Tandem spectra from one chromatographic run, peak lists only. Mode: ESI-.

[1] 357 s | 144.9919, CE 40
103.9087 / 52.7%
106.9717 / 100.0%
113.1387 / 52.7%
113.9301 / 52.8%
114.9431 / 64.5%
116.9647 / 41.3%
117.1285 / 35.4%
123.9352 / 30.2%
128.0011 / 54.2%

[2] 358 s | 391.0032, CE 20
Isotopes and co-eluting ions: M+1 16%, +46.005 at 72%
118.0690 / 11.7%
120.9155 / 10.9%
128.9960 / 35.8%
137.0216 / 100.0%
149.0042 / 33.9%
157.9628 / 7.8%
179.0090 / 85.1%
184.0210 / 27.2%
204.0498 / 7.8%
208.9829 / 27.2%
247.2487 / 24.0%
262.9951 / 7.5%
264.9886 / 83.6%
272.1109 / 8.6%
286.9872 / 94.9%
306.9982 / 96.4%
350.9863 / 89.3%
353.0011 / 71.1%

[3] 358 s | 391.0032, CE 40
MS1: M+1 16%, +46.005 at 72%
139.9788 / 5.1%
163.0139 / 30.0%
202.9893 / 52.6%
207.7867 / 4.5%
216.9920 / 100.0%
254.0304 / 55.4%
256.8408 / 12.8%

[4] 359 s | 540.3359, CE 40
162.0483 / 7.2%
224.0654 / 9.5%
254.9849 / 14.8%
255.0220 / 22.9%
255.1671 / 8.7%
255.2313 / 100.0%
274.9978 / 12.1%
282.0238 / 10.9%
300.9951 / 10.2%
308.9995 / 27.4%
313.0272 / 7.0%
340.9768 / 21.7%
346.9724 / 9.8%
354.9847 / 23.3%
358.9706 / 23.3%
395.9823 / 6.3%
398.6645 / 13.5%
416.9953 / 6.5%

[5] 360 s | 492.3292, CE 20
111.0447 / 76.3%
112.9838 / 27.7%
158.0109 / 22.5%
196.0376 / 58.2%
264.9855 / 54.1%
267.0007 / 38.7%
269.0063 / 47.3%
283.0029 / 35.5%
284.0057 / 67.7%
295.2640 / 100.0%
296.2675 / 37.4%
318.9774 / 58.7%
319.9894 / 29.1%
331.9900 / 30.5%
378.0029 / 24.7%
432.3253 / 34.4%
432.9867 / 26.5%
457.0341 / 36.9%

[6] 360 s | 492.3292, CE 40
156.0237 / 20.9%
166.0114 / 33.4%
188.0052 / 23.2%
196.0348 / 6.6%
217.0485 / 22.5%
247.8896 / 10.5%
247.9979 / 44.0%
250.9962 / 14.3%
258.9853 / 14.9%
266.9909 / 39.8%
288.9854 / 13.9%
295.2615 / 100.0%
297.9966 / 14.0%
329.1450 / 34.6%
340.0097 / 24.1%
364.9832 / 12.8%
372.0111 / 43.4%
391.7596 / 8.8%

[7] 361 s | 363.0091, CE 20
151.0761 / 79.4%
178.9959 / 41.4%
180.9846 / 68.8%
183.0063 / 77.4%
199.0528 / 61.8%
219.9825 / 33.1%
226.7898 / 100.0%
228.9937 / 96.5%
230.9832 / 20.1%
235.0324 / 25.6%
256.9827 / 43.0%
259.0002 / 52.1%
280.2865 / 8.5%
300.9972 / 92.1%
301.0650 / 8.3%
328.6755 / 11.7%
343.3658 / 52.1%
363.0074 / 61.8%

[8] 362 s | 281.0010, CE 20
116.9954 / 100.0%
130.1657 / 5.1%
141.1742 / 8.3%
166.2146 / 21.2%
179.9503 / 4.7%
181.1564 / 4.3%
191.2310 / 5.9%
196.9951 / 6.7%
201.9879 / 4.7%
216.0715 / 4.3%
239.0023 / 27.5%
240.9931 / 92.1%
271.1329 / 8.6%
275.8861 / 5.1%

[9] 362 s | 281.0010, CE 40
111.0621 / 8.0%
111.1359 / 6.7%
116.9950 / 69.0%
119.0950 / 7.9%
149.1650 / 24.6%
150.8608 / 9.8%
152.9932 / 63.3%
176.0724 / 7.3%
210.8788 / 9.1%
214.8212 / 7.4%
235.0477 / 100.0%
235.1755 / 10.4%
247.8681 / 6.5%
255.2997 / 6.7%
266.8545 / 11.6%
275.1820 / 8.5%
277.8646 / 7.3%
279.0133 / 11.0%

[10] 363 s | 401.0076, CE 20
170.1488 / 22.4%
170.9901 / 60.5%
214.9874 / 47.2%
226.9909 / 25.1%
237.0119 / 48.1%
238.9972 / 19.1%
256.9591 / 35.6%
257.0140 / 25.9%
273.0304 / 100.0%
279.0047 / 29.3%
285.0569 / 60.0%
294.9760 / 52.9%
316.9787 / 14.8%
321.0232 / 44.5%
333.0120 / 55.0%
340.9766 / 41.4%
380.9813 / 37.7%
389.0270 / 38.3%

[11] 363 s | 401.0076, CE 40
116.9940 / 100.0%
119.0950 / 6.1%
128.9979 / 34.1%
135.0019 / 73.3%
136.9855 / 45.5%
181.0079 / 63.8%
186.9973 / 64.2%
190.9910 / 43.6%
198.0061 / 6.0%
198.9964 / 34.2%
203.2510 / 8.8%
217.0436 / 44.7%
241.9901 / 8.9%
259.9986 / 7.6%
266.9842 / 30.4%
280.9913 / 16.0%
307.2436 / 8.4%
340.9841 / 65.5%

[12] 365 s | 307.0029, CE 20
128.9942 / 12.0%
131.1513 / 6.0%
148.8080 / 75.4%
157.0117 / 61.0%
178.0803 / 7.3%
190.9882 / 13.7%
194.9964 / 100.0%
201.0069 / 6.0%
209.0005 / 53.3%
210.9974 / 77.2%
216.9924 / 48.5%
217.0538 / 6.0%
232.0509 / 9.9%
233.9668 / 6.9%
248.2999 / 14.2%
266.9794 / 43.4%
267.0067 / 54.0%
267.3318 / 6.4%

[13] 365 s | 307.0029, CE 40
102.0143 / 7.5%
106.9946 / 100.0%
107.0149 / 12.2%
141.0668 / 14.9%
147.0251 / 8.6%
152.1617 / 7.5%
169.9805 / 6.4%
183.9930 / 5.1%
190.9928 / 38.0%
192.0588 / 8.4%
210.7690 / 5.1%
217.1668 / 19.0%
229.2419 / 17.7%
244.2126 / 5.6%
258.0912 / 4.9%
271.2856 / 8.6%
287.8746 / 28.7%
293.3213 / 8.4%

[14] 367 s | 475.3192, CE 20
112.9858 / 38.9%
137.0610 / 59.8%
174.0941 / 100.0%
200.9930 / 42.5%
238.9960 / 81.6%
251.0131 / 44.6%
277.1061 / 64.8%
286.0161 / 66.6%
293.8011 / 52.5%
305.2542 / 34.8%
308.9727 / 30.8%
315.0316 / 39.9%
334.9991 / 33.6%
344.9786 / 47.0%
373.9919 / 60.2%
394.9740 / 91.5%
394.9975 / 85.1%
407.3130 / 50.8%

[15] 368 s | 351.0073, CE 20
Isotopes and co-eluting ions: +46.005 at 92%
108.0454 / 86.4%
161.0937 / 4.3%
182.1724 / 6.2%
203.0070 / 61.0%
220.0193 / 10.1%
226.9905 / 100.0%
227.0313 / 5.5%
233.0583 / 4.6%
236.9818 / 48.6%
240.9868 / 16.7%
241.7522 / 7.0%
247.0007 / 29.7%
253.1821 / 4.6%
264.9955 / 33.4%
285.7905 / 15.9%
321.2640 / 4.6%
339.2950 / 4.4%
342.3889 / 4.8%

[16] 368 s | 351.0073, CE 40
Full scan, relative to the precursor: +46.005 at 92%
103.0002 / 93.9%
118.8485 / 17.9%
132.9859 / 100.0%
139.0138 / 8.4%
142.8937 / 8.4%
150.1655 / 8.4%
151.1727 / 8.9%
154.9232 / 10.0%
156.9857 / 56.6%
163.0017 / 89.2%
169.0028 / 53.9%
176.9918 / 48.2%
246.0524 / 15.3%
290.0912 / 42.5%
290.2438 / 58.9%
303.0290 / 19.8%
342.7171 / 8.5%
348.3077 / 9.4%

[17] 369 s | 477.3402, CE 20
125.0940 / 42.4%
130.8261 / 41.8%
152.9912 / 42.1%
231.1277 / 25.8%
234.9969 / 25.6%
245.0076 / 20.6%
246.9976 / 38.1%
250.0224 / 21.1%
262.9940 / 23.6%
266.9912 / 44.4%
281.2510 / 100.0%
294.9868 / 43.8%
296.9771 / 25.7%
316.9805 / 22.4%
353.0186 / 32.0%
365.2986 / 49.7%
398.9927 / 32.0%
437.0609 / 25.0%

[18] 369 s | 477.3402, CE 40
135.8267 / 21.3%
142.9940 / 43.2%
164.9939 / 59.5%
176.9822 / 54.2%
194.9169 / 16.2%
200.9940 / 42.7%
209.0128 / 46.1%
209.1169 / 100.0%
209.1446 / 11.8%
218.0486 / 9.5%
284.3113 / 10.0%
292.9882 / 15.7%
330.8122 / 9.7%
331.0082 / 29.1%
343.8057 / 10.4%
369.3144 / 77.3%
390.0960 / 9.9%
430.8461 / 9.5%

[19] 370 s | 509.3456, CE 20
112.9850 / 100.0%
118.9932 / 81.1%
148.0383 / 63.1%
248.9886 / 63.1%
254.2185 / 95.7%
281.9910 / 78.4%
288.0061 / 59.0%
296.9765 / 56.3%
304.9880 / 43.8%
319.0369 / 67.2%
323.0268 / 40.3%
325.0821 / 53.2%
346.9721 / 69.1%
388.9780 / 66.6%
407.0002 / 38.6%
468.9911 / 50.9%
481.2932 / 37.2%
491.4082 / 81.1%

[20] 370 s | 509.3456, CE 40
137.0614 / 36.8%
185.0029 / 37.3%
197.0005 / 100.0%
203.0056 / 55.4%
234.0113 / 49.0%
256.9806 / 39.9%
257.0020 / 37.0%
276.9896 / 36.3%
277.0115 / 83.6%
296.9922 / 49.1%
300.9871 / 23.2%
314.9840 / 46.2%
324.9906 / 28.1%
332.9925 / 63.7%
352.9819 / 86.2%
362.9747 / 22.9%
409.9756 / 26.5%
447.4083 / 42.0%

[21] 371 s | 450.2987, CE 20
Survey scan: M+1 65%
134.9822 / 29.3%
144.8392 / 91.6%
156.9935 / 51.0%
226.9703 / 29.4%
255.0054 / 40.8%
277.0040 / 26.4%
284.2303 / 80.0%
286.9942 / 60.1%
298.9792 / 53.6%
306.9808 / 37.8%
322.0268 / 39.5%
323.0122 / 53.6%
326.0124 / 55.8%
344.9775 / 34.1%
367.0081 / 31.0%
392.9971 / 35.4%
406.3779 / 34.7%
450.3002 / 100.0%

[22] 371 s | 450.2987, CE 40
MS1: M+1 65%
116.9913 / 70.9%
124.9758 / 51.5%
126.8281 / 7.3%
166.8229 / 6.1%
166.9910 / 100.0%
190.9905 / 47.0%
191.0170 / 7.3%
192.0163 / 86.6%
192.0536 / 6.6%
201.9198 / 16.0%
217.9886 / 86.4%
225.2218 / 47.9%
260.8738 / 6.5%
300.8962 / 7.3%
318.2874 / 30.4%
348.7632 / 20.9%
357.4249 / 13.5%
431.0146 / 36.5%

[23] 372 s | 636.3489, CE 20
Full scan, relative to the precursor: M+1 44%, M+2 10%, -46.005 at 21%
112.9863 / 100.0%
113.0582 / 13.4%
113.9873 / 29.2%
246.9995 / 12.3%
253.2221 / 26.8%
298.9907 / 28.6%
332.9906 / 23.7%
387.0209 / 21.6%
388.9792 / 25.9%
407.1371 / 13.6%
443.0251 / 11.6%
459.9661 / 12.3%
509.3313 / 10.3%
524.9904 / 18.2%
568.2205 / 22.3%
572.2372 / 11.5%
574.4893 / 20.3%
600.9912 / 22.5%

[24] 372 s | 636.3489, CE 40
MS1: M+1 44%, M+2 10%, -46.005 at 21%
112.9813 / 55.6%
157.0890 / 41.5%
205.0260 / 34.9%
227.0058 / 70.8%
234.0107 / 58.8%
291.0015 / 92.9%
304.0042 / 48.8%
336.9843 / 64.3%
366.9795 / 67.2%
368.9727 / 47.2%
381.0098 / 100.0%
383.0056 / 80.5%
391.0027 / 38.3%
397.9557 / 52.0%
441.0094 / 43.1%
453.9746 / 38.2%
462.2656 / 32.2%
536.9728 / 38.1%

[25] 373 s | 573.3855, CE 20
112.9846 / 25.2%
215.1331 / 23.9%
224.0657 / 34.7%
263.0082 / 24.7%
283.1519 / 17.6%
288.2906 / 82.3%
288.9843 / 14.1%
325.0252 / 24.8%
336.0117 / 13.7%
344.9952 / 22.0%
361.0028 / 19.2%
373.0017 / 28.3%
378.0040 / 25.5%
394.9859 / 17.9%
408.9894 / 16.1%
409.0470 / 14.2%
513.3707 / 100.0%
552.9222 / 12.8%

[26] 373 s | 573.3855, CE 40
152.9914 / 14.7%
172.1081 / 18.3%
215.0131 / 12.4%
220.0113 / 14.0%
227.0116 / 11.4%
244.9784 / 12.2%
269.9942 / 8.5%
283.0120 / 11.1%
288.2929 / 100.0%
289.2943 / 21.5%
305.0066 / 9.0%
314.9822 / 15.3%
325.0025 / 18.1%
343.9880 / 13.7%
383.0139 / 18.4%
387.9845 / 7.1%
407.9751 / 13.3%
465.9943 / 8.6%

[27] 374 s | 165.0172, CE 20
116.1577 / 5.5%
116.9946 / 100.0%
120.0247 / 4.2%
127.0078 / 4.2%
130.9005 / 14.0%
135.8596 / 38.4%
138.0481 / 6.9%
147.8483 / 7.6%
148.9877 / 5.5%
150.9382 / 17.1%
155.8333 / 8.4%
160.0832 / 6.9%

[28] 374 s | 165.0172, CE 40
101.0055 / 100.0%
108.0098 / 26.4%
112.0725 / 38.1%
114.8499 / 20.5%
131.1751 / 14.6%
134.1544 / 20.5%
139.1354 / 29.3%
139.9335 / 20.5%
140.0117 / 26.5%
148.8859 / 17.6%
154.0762 / 41.0%
156.0243 / 23.4%
161.1158 / 17.6%
162.8414 / 20.5%

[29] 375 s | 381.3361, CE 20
111.0439 / 24.1%
123.0813 / 5.7%
143.0039 / 10.8%
152.9914 / 14.2%
187.0054 / 16.2%
197.0735 / 5.2%
216.9982 / 19.6%
231.0091 / 5.3%
237.0134 / 16.8%
257.0187 / 12.3%
258.9960 / 28.5%
307.0316 / 6.2%
321.3156 / 20.2%
345.9037 / 7.1%
360.9894 / 9.8%
361.0645 / 17.0%
362.0135 / 21.4%
381.3363 / 100.0%

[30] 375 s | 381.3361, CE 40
120.9923 / 95.8%
121.0264 / 10.9%
137.1346 / 11.2%
140.9974 / 82.9%
154.9939 / 65.8%
168.0961 / 11.5%
185.8462 / 9.8%
188.9984 / 100.0%
193.1685 / 7.7%
218.9848 / 53.5%
248.0854 / 7.6%
251.7624 / 9.7%
265.0911 / 7.2%
284.2116 / 7.7%
287.9463 / 15.6%
310.3701 / 11.6%
335.7247 / 10.3%
361.3589 / 8.7%

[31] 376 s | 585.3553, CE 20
103.0384 / 67.4%
112.9861 / 100.0%
123.0066 / 78.4%
125.0986 / 63.7%
219.0871 / 45.0%
306.9694 / 37.8%
331.2939 / 65.4%
336.9687 / 47.8%
347.1353 / 57.2%
348.0677 / 38.0%
351.7756 / 79.0%
374.9848 / 39.3%
386.0435 / 52.9%
399.2432 / 43.1%
401.0032 / 66.5%
405.2786 / 98.5%
467.3757 / 69.4%
511.4069 / 46.9%

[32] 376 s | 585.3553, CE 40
147.0810 / 60.2%
204.9885 / 71.4%
241.0077 / 90.1%
253.0243 / 80.2%
255.2341 / 100.0%
271.0168 / 38.6%
273.9508 / 54.5%
283.2691 / 87.7%
295.0193 / 78.6%
303.1012 / 78.0%
331.0200 / 41.3%
338.9749 / 92.1%
363.0010 / 61.6%
370.9612 / 75.4%
376.9824 / 57.5%
401.9996 / 53.9%
410.0184 / 50.3%
416.9895 / 71.4%

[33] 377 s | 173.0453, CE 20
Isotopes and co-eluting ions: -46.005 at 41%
113.8424 / 5.5%
124.9280 / 5.4%
126.9173 / 36.9%
152.9960 / 100.0%
153.0637 / 6.2%
160.1860 / 4.4%
168.1322 / 4.3%

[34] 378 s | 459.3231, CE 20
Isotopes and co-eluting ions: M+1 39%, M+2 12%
115.9817 / 4.2%
116.8632 / 4.8%
160.0752 / 70.9%
214.9913 / 63.2%
248.9973 / 37.8%
250.0276 / 22.2%
254.2526 / 73.2%
307.0400 / 5.1%
320.1682 / 4.8%
324.9528 / 4.7%
334.0273 / 19.4%
352.9861 / 35.2%
384.2881 / 53.3%
390.9944 / 40.7%
392.2552 / 11.7%
420.2033 / 4.5%
445.9065 / 4.3%
459.3254 / 100.0%

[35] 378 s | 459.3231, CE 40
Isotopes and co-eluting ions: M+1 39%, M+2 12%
103.0541 / 79.3%
160.0765 / 33.6%
192.1040 / 58.9%
202.9905 / 100.0%
219.0615 / 15.3%
226.9912 / 72.1%
227.0133 / 40.0%
253.0609 / 51.2%
253.8976 / 13.6%
254.2494 / 37.9%
264.9838 / 47.4%
274.9883 / 45.2%
275.0137 / 35.1%
275.2059 / 30.8%
291.0039 / 17.8%
302.9826 / 49.2%
376.2809 / 11.6%
378.9929 / 52.8%

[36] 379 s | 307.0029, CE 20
116.9950 / 24.5%
121.8386 / 6.6%
126.9646 / 7.7%
137.0014 / 82.7%
137.0410 / 5.1%
161.1290 / 6.3%
177.0240 / 9.4%
187.8191 / 33.5%
188.2379 / 9.4%
192.9892 / 100.0%
200.9921 / 75.5%
220.9814 / 64.0%
235.0318 / 8.9%
246.7947 / 10.5%
246.9785 / 83.0%
252.2370 / 5.6%
266.9817 / 24.2%
300.7876 / 6.6%

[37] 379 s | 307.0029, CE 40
115.0811 / 74.6%
118.0426 / 43.6%
139.0261 / 53.4%
142.0223 / 46.7%
145.1803 / 46.8%
152.1789 / 56.6%
164.1840 / 33.6%
192.0162 / 35.5%
192.0926 / 50.0%
230.1799 / 37.0%
235.8158 / 36.6%
237.9776 / 33.4%
246.7728 / 56.8%
251.7458 / 36.6%
271.0853 / 100.0%
272.9029 / 40.0%
275.6956 / 40.0%
297.7083 / 36.9%

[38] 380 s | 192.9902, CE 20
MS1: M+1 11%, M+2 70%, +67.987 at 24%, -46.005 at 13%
102.8588 / 9.2%
106.9393 / 14.8%
113.8573 / 31.4%
121.0800 / 11.1%
122.0728 / 12.9%
124.1211 / 12.9%
126.1218 / 13.0%
132.0007 / 20.3%
134.9087 / 100.0%
136.1065 / 14.8%
149.1066 / 22.2%
154.8496 / 14.8%
166.9307 / 25.9%
176.1416 / 19.1%
176.9547 / 26.2%
185.9126 / 33.2%
186.8762 / 16.6%
188.9254 / 35.1%

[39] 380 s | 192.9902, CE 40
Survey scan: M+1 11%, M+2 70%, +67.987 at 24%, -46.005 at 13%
101.0544 / 50.0%
110.0938 / 35.7%
122.9695 / 35.7%
125.9521 / 71.4%
134.1584 / 85.7%
150.8095 / 92.8%
150.8949 / 36.2%
151.1598 / 85.7%
155.9287 / 78.6%
157.8754 / 42.8%
166.8274 / 36.8%
169.9267 / 100.0%
183.8138 / 40.2%
184.0543 / 43.7%
184.9704 / 35.8%
185.1123 / 57.1%
189.7871 / 73.7%
190.1604 / 100.0%

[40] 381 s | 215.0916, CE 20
106.9897 / 8.2%
111.8885 / 5.1%
113.1017 / 8.2%
126.9980 / 100.0%
128.9082 / 4.1%
132.8449 / 5.7%
134.0417 / 9.5%
139.8431 / 9.5%
139.9829 / 5.1%
157.9715 / 6.3%
175.0313 / 5.7%
186.9047 / 6.3%
198.0407 / 5.1%
202.8101 / 5.1%
208.1274 / 10.1%

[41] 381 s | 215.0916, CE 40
103.0528 / 21.8%
110.1485 / 24.8%
111.0919 / 100.0%
119.8633 / 22.8%
128.9903 / 24.9%
130.8409 / 31.0%
135.8673 / 31.1%
136.0537 / 31.0%
149.9739 / 37.2%
153.1800 / 43.4%
154.8496 / 40.3%
157.1162 / 34.6%
170.7934 / 43.4%
172.1182 / 37.2%
174.1310 / 24.8%
182.9568 / 25.3%
187.2233 / 55.8%
212.9095 / 37.7%

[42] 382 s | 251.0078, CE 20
109.8568 / 8.4%
123.9060 / 13.4%
160.0100 / 6.9%
181.9847 / 4.7%
190.9935 / 100.0%
191.0295 / 5.1%
191.0483 / 4.7%
199.1873 / 6.2%
207.1521 / 5.1%
232.9415 / 4.0%
236.7831 / 6.5%

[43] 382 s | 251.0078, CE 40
115.0624 / 31.6%
122.0158 / 11.0%
134.0820 / 12.7%
137.0000 / 19.0%
140.9918 / 100.0%
141.0278 / 12.7%
146.9156 / 10.5%
150.9164 / 19.1%
151.9859 / 10.5%
163.1655 / 10.6%
175.7911 / 33.7%
175.8464 / 29.8%
180.9824 / 44.7%
189.2406 / 12.8%
203.9505 / 10.5%
234.8983 / 12.8%
240.0147 / 30.3%
244.9389 / 23.2%

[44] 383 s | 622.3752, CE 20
126.9849 / 53.9%
186.9773 / 56.0%
255.0011 / 41.2%
308.9897 / 38.2%
309.2814 / 100.0%
324.0299 / 47.6%
355.0205 / 38.1%
377.0072 / 56.0%
436.9832 / 43.1%
444.3381 / 35.0%
469.0020 / 53.1%
471.9808 / 52.5%
487.0434 / 36.1%
497.0185 / 36.5%
518.0862 / 41.9%
524.0197 / 43.8%
543.0557 / 37.8%
622.3741 / 56.4%

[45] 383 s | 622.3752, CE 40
105.0177 / 66.3%
159.0670 / 70.8%
242.9828 / 69.5%
253.0052 / 60.6%
285.0102 / 93.7%
290.9894 / 48.8%
304.9893 / 100.0%
306.9933 / 60.7%
314.9826 / 60.3%
339.0063 / 73.3%
344.0020 / 44.4%
378.9734 / 69.8%
379.0391 / 72.3%
382.9889 / 61.8%
398.9854 / 78.5%
449.0066 / 47.4%
498.0183 / 53.9%
548.2285 / 81.0%

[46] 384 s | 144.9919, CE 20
104.1001 / 26.2%
107.9701 / 31.5%
111.9695 / 36.7%
117.1528 / 73.4%
133.0013 / 100.0%
138.8499 / 83.9%
141.8194 / 57.7%

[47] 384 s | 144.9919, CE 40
101.0055 / 37.4%
103.8804 / 10.7%
112.9687 / 17.8%
121.0570 / 100.0%
121.0800 / 19.6%
126.0458 / 14.2%
128.1270 / 23.2%
134.1031 / 13.5%

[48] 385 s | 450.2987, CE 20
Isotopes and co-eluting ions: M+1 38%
108.9863 / 20.8%
139.0752 / 20.8%
140.0114 / 22.9%
141.9967 / 38.7%
180.0065 / 17.4%
190.0020 / 36.9%
219.9966 / 10.8%
244.0460 / 10.0%
266.9799 / 9.4%
268.9977 / 18.5%
306.9824 / 100.0%
327.0231 / 29.9%
339.9744 / 18.9%
349.9987 / 17.4%
362.0174 / 24.7%
362.9957 / 10.4%
431.0273 / 11.8%
450.2996 / 15.1%

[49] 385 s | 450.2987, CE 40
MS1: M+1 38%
145.1677 / 8.9%
173.2187 / 8.5%
204.9890 / 9.9%
216.9973 / 100.0%
228.9917 / 43.2%
240.9934 / 68.4%
242.2062 / 12.0%
244.9738 / 39.0%
246.9966 / 52.2%
253.2547 / 72.7%
264.9898 / 82.7%
267.0031 / 62.5%
291.0729 / 45.2%
291.7576 / 14.1%
350.9736 / 46.7%
350.9943 / 15.7%
374.9940 / 7.8%
408.3507 / 28.4%

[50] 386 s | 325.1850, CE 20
104.1002 / 4.8%
105.1386 / 5.6%
161.0937 / 5.6%
183.0143 / 100.0%
184.0208 / 53.6%
192.9271 / 8.6%
217.9940 / 96.8%
221.0007 / 67.6%
223.1715 / 19.9%
228.9630 / 6.0%
232.8779 / 8.7%
238.8634 / 6.7%
251.2055 / 6.3%
298.0453 / 95.5%
298.1104 / 6.3%
302.3030 / 4.9%
308.0729 / 5.2%
325.1831 / 91.5%

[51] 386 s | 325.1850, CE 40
119.0517 / 14.3%
145.0630 / 4.2%
175.0771 / 26.9%
183.0109 / 100.0%
184.0024 / 4.5%
228.1011 / 6.1%
232.0111 / 26.7%
259.2087 / 4.2%
262.3134 / 5.1%
263.2338 / 15.2%
308.3781 / 8.5%
312.8573 / 5.7%

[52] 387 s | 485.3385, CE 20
121.0619 / 50.6%
130.0630 / 37.6%
160.0756 / 61.5%
177.0164 / 28.0%
205.0425 / 34.9%
213.0719 / 35.3%
241.0461 / 32.0%
246.9969 / 29.7%
247.0252 / 33.4%
253.9969 / 27.1%
273.9984 / 28.0%
288.2909 / 100.0%
306.9856 / 23.7%
349.2344 / 25.2%
361.0738 / 28.9%
382.9661 / 25.6%
410.2986 / 32.2%
421.0532 / 38.9%

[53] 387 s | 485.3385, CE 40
103.8556 / 18.3%
122.8919 / 6.1%
123.0082 / 40.6%
135.9247 / 10.5%
135.9443 / 5.7%
178.9887 / 41.9%
237.9830 / 6.9%
241.8441 / 5.7%
254.0025 / 24.7%
274.0111 / 100.0%
288.2860 / 70.2%
319.3103 / 7.2%
320.3303 / 10.7%
320.9907 / 53.8%
327.2742 / 16.0%
378.9635 / 43.6%
426.8288 / 13.3%
441.2786 / 26.9%

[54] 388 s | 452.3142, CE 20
113.0581 / 28.0%
125.0984 / 9.0%
132.8417 / 16.5%
193.0045 / 20.4%
204.9897 / 29.0%
236.0043 / 44.4%
243.0242 / 8.9%
256.0004 / 22.7%
272.0078 / 9.1%
278.9908 / 21.3%
287.0302 / 28.1%
289.0023 / 29.7%
333.0058 / 16.3%
352.9745 / 8.5%
390.3797 / 15.8%
409.3282 / 30.0%
418.3264 / 8.7%
452.3141 / 100.0%

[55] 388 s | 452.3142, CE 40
128.9951 / 100.0%
140.0092 / 56.1%
140.9265 / 20.5%
156.9899 / 20.9%
172.9970 / 52.9%
178.0096 / 53.9%
197.0413 / 60.5%
218.9844 / 73.3%
228.9946 / 32.3%
229.0118 / 71.5%
247.1960 / 86.0%
255.2306 / 79.7%
275.9990 / 79.1%
278.2583 / 41.7%
307.0675 / 34.2%
332.8959 / 23.8%
386.9997 / 78.3%
390.3570 / 16.1%

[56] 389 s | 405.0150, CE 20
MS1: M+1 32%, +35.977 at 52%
103.9299 / 6.4%
107.9881 / 7.0%
112.9798 / 17.0%
122.0390 / 30.9%
155.8811 / 21.2%
157.0850 / 100.0%
172.9928 / 7.2%
239.7562 / 6.6%
260.9934 / 47.1%
261.7314 / 8.4%
276.1958 / 45.7%
279.1875 / 10.8%
281.0034 / 43.1%
302.2708 / 8.0%
324.9749 / 39.9%
342.0291 / 42.0%
350.7120 / 8.9%
370.2759 / 8.9%

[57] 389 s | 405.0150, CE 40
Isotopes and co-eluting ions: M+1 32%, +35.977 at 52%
119.0481 / 38.1%
133.0092 / 45.2%
136.0070 / 20.4%
139.0375 / 18.2%
141.0090 / 8.3%
142.1462 / 11.1%
173.0226 / 21.2%
176.9926 / 36.9%
190.9138 / 6.4%
203.8891 / 15.4%
211.0171 / 51.2%
240.9920 / 100.0%
282.9768 / 37.5%
284.1296 / 15.5%
284.9911 / 21.3%
308.7040 / 31.4%
377.9836 / 6.4%
386.9984 / 7.6%

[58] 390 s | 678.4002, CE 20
112.9863 / 27.9%
119.0349 / 43.5%
192.9895 / 28.4%
222.9944 / 29.2%
236.9442 / 27.8%
255.2289 / 29.7%
283.2623 / 69.2%
376.9873 / 31.9%
419.2542 / 81.9%
428.9806 / 33.1%
437.2659 / 100.0%
455.0049 / 45.5%
497.0030 / 26.8%
512.9802 / 35.8%
591.3668 / 76.4%
615.0540 / 30.8%
640.3639 / 33.3%
678.4039 / 56.5%

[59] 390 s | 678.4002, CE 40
152.9957 / 27.6%
216.0009 / 10.2%
232.0036 / 9.4%
268.0057 / 17.8%
280.0217 / 13.2%
283.2655 / 100.0%
290.9845 / 9.7%
300.9886 / 9.7%
314.9861 / 10.0%
315.0492 / 11.9%
382.9832 / 14.6%
398.9860 / 17.9%
408.9910 / 20.4%
411.0035 / 12.6%
432.9734 / 16.0%
434.0186 / 11.3%
502.9902 / 10.9%
598.4001 / 10.4%

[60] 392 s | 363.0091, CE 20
101.9967 / 14.5%
112.0026 / 32.3%
130.9904 / 63.6%
136.9962 / 8.7%
162.9972 / 64.8%
227.1150 / 9.2%
238.9908 / 100.0%
241.0553 / 9.9%
243.0080 / 34.2%
261.0704 / 15.5%
302.9804 / 14.6%
306.0554 / 16.2%
323.0487 / 11.2%
324.9324 / 9.5%
327.1987 / 53.9%
335.9477 / 11.2%
347.0753 / 17.2%
352.1398 / 37.5%

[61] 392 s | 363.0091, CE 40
109.1328 / 4.7%
111.1176 / 5.1%
117.8727 / 5.9%
130.0864 / 7.5%
139.0012 / 46.5%
163.8990 / 7.5%
168.1737 / 5.9%
177.0356 / 100.0%
213.9050 / 4.8%
216.9874 / 43.8%
233.0189 / 45.1%
248.2825 / 4.7%
290.3400 / 7.8%
292.7680 / 6.6%
299.8297 / 5.1%
303.2528 / 9.7%
346.3090 / 6.2%
354.1582 / 5.5%

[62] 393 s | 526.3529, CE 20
222.2379 / 12.1%
248.9907 / 33.6%
260.0701 / 28.3%
295.0326 / 16.8%
304.0135 / 19.3%
314.0002 / 36.7%
318.0038 / 29.7%
329.2481 / 22.1%
336.9888 / 12.1%
361.9909 / 14.2%
362.9876 / 17.9%
364.9983 / 12.8%
382.0125 / 15.3%
418.0332 / 26.8%
423.2687 / 28.0%
463.1924 / 11.8%
466.3273 / 100.0%
496.2158 / 13.7%

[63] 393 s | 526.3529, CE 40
112.9841 / 55.9%
134.9893 / 54.8%
152.9974 / 42.2%
168.0428 / 36.4%
220.0170 / 31.2%
239.0912 / 40.2%
247.0193 / 30.1%
256.9807 / 28.2%
267.1906 / 55.0%
279.9981 / 52.2%
282.9974 / 100.0%
307.9948 / 52.8%
310.9884 / 45.0%
319.2661 / 35.2%
334.9832 / 21.2%
358.9958 / 36.2%
377.2392 / 26.8%
466.4307 / 48.9%

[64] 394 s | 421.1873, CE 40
130.8966 / 9.6%
152.9939 / 68.8%
153.9985 / 23.8%
155.8028 / 8.8%
158.1158 / 8.0%
173.0007 / 100.0%
173.0453 / 7.7%
178.9910 / 63.5%
190.9933 / 62.8%
198.0708 / 12.8%
243.9105 / 16.0%
244.8643 / 15.4%
256.2895 / 8.5%
257.1139 / 9.1%
282.9718 / 89.1%
340.3719 / 8.1%
360.0148 / 18.4%
401.1672 / 11.5%

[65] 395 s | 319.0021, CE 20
102.9470 / 6.0%
113.0241 / 8.9%
125.9675 / 34.4%
154.9902 / 31.3%
161.8005 / 5.2%
176.9500 / 7.4%
182.9849 / 52.2%
194.9871 / 49.7%
202.9785 / 8.6%
214.9951 / 100.0%
215.0255 / 5.6%
232.9889 / 38.1%
243.0459 / 15.3%
247.2263 / 7.4%
249.1763 / 13.9%
278.9689 / 43.5%
295.1523 / 8.2%
313.0417 / 6.8%

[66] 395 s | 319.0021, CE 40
120.9080 / 11.0%
138.0317 / 9.5%
140.9931 / 100.0%
158.0021 / 5.4%
159.9133 / 7.0%
162.9970 / 44.7%
166.1680 / 7.5%
172.9973 / 63.2%
180.1742 / 5.4%
191.1733 / 6.5%
194.9752 / 12.9%
222.8649 / 6.1%
263.2038 / 6.1%
301.8626 / 5.1%
306.7502 / 15.1%
311.6838 / 5.9%
312.1013 / 5.4%
315.7480 / 5.4%

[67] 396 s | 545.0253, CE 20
112.9861 / 100.0%
124.9823 / 35.6%
158.9832 / 24.3%
168.9799 / 48.6%
192.9900 / 25.6%
193.0108 / 34.2%
214.9895 / 23.4%
230.9886 / 35.5%
236.9877 / 27.0%
291.0037 / 21.8%
313.9723 / 33.1%
315.0029 / 21.7%
381.0105 / 27.4%
381.0768 / 24.4%
401.0304 / 21.7%
421.0112 / 41.0%
482.2706 / 28.1%
485.0026 / 21.4%

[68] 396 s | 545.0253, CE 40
111.0817 / 95.8%
119.0352 / 57.3%
165.1261 / 31.9%
172.9992 / 78.4%
194.9894 / 37.3%
250.0350 / 45.1%
254.9722 / 36.6%
271.9969 / 39.4%
296.9950 / 76.0%
298.9913 / 63.8%
301.9964 / 49.1%
315.9897 / 46.3%
320.9969 / 39.8%
341.0081 / 59.7%
356.9916 / 81.5%
361.0048 / 100.0%
380.3213 / 79.3%
380.9710 / 31.7%

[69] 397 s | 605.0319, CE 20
112.9841 / 100.0%
146.9901 / 48.3%
165.1297 / 40.9%
173.0391 / 35.3%
218.9947 / 62.5%
236.9904 / 38.5%
261.1282 / 37.4%
387.9855 / 34.5%
406.9790 / 50.0%
422.9935 / 58.5%
432.2484 / 40.1%
466.9964 / 39.9%
507.4260 / 38.5%
519.5911 / 50.4%
545.0590 / 40.2%
547.0049 / 37.8%
584.9354 / 56.1%
585.0942 / 34.8%

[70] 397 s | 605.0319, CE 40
124.9833 / 99.9%
173.0457 / 81.9%
174.9990 / 56.2%
204.9870 / 57.4%
226.9921 / 77.1%
265.9899 / 57.0%
307.0001 / 71.5%
310.9971 / 43.8%
314.9834 / 52.3%
338.9801 / 71.9%
344.9934 / 48.2%
353.9848 / 71.2%
357.0061 / 42.7%
400.9979 / 46.0%
438.9758 / 100.0%
447.4573 / 61.7%
484.9853 / 48.5%
497.2742 / 50.7%

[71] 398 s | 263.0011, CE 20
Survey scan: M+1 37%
110.8459 / 4.5%
151.9517 / 5.7%
152.9987 / 48.8%
166.9937 / 100.0%
194.9853 / 41.7%
222.9773 / 27.8%
229.1609 / 4.8%
257.9170 / 5.3%

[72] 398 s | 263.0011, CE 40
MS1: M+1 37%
116.9916 / 17.3%
135.0062 / 100.0%
135.0499 / 4.5%
144.9917 / 99.7%
145.0164 / 8.2%
148.8689 / 6.1%
166.1366 / 6.5%
172.8533 / 8.6%
189.9970 / 32.4%
193.0083 / 26.1%
205.8416 / 7.0%
212.1609 / 4.0%
221.9471 / 5.3%
232.8199 / 4.9%

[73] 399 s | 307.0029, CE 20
100.0851 / 7.7%
142.9938 / 44.7%
148.8093 / 12.1%
154.9904 / 53.4%
200.9034 / 9.6%
207.2355 / 12.2%
210.9965 / 29.0%
216.1124 / 7.7%
223.0434 / 100.0%
223.0881 / 6.3%
223.9346 / 8.2%
228.9833 / 90.3%
238.8419 / 13.0%
244.0657 / 6.7%
246.0415 / 8.2%
266.9966 / 40.0%
297.1687 / 7.3%
302.1399 / 53.0%

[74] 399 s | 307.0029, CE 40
104.9955 / 68.1%
111.0077 / 5.9%
128.9587 / 7.4%
130.9904 / 100.0%
140.0446 / 7.5%
142.9893 / 8.0%
155.0141 / 12.2%
156.0894 / 5.3%
164.9422 / 7.4%
176.0632 / 12.7%
183.1094 / 44.1%
183.1639 / 6.4%
218.9888 / 91.7%
240.9504 / 6.9%
285.1091 / 7.9%
285.9374 / 7.4%
290.1568 / 10.1%
301.2943 / 9.0%

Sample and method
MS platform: Agilent 6560 Ion Mobility
Method: negative mode, DDA, reversed phase lipidomics
Run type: pooled QC
Sample: chromatography: Reversed phase; Thermo Hypersil GOLD aQ (100 x 2.1mm,1.9um); material: Kidney
Project: Hypertonic stress promotes intracellular lipid accumulation via glutamine anaplerosis
Repository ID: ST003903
